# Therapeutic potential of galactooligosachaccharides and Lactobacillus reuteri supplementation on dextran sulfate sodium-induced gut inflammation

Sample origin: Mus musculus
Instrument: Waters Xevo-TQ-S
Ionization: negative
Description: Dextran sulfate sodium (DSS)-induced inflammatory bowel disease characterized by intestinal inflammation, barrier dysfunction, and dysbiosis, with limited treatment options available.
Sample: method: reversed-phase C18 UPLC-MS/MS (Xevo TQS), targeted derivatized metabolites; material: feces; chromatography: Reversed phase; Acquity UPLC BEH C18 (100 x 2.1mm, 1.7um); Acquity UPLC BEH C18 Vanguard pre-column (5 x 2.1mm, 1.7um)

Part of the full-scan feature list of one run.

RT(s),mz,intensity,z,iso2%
485,538.000,3.9e4,-,-
489,304.000,2.4e3,-,-
489,250.000,1.3e4,-,-
494,250.000,1.1e4,-,-
497,538.000,1.7e5,-,-
499,250.000,5.8e4,-,-
510,250.000,1.3e5,-,-
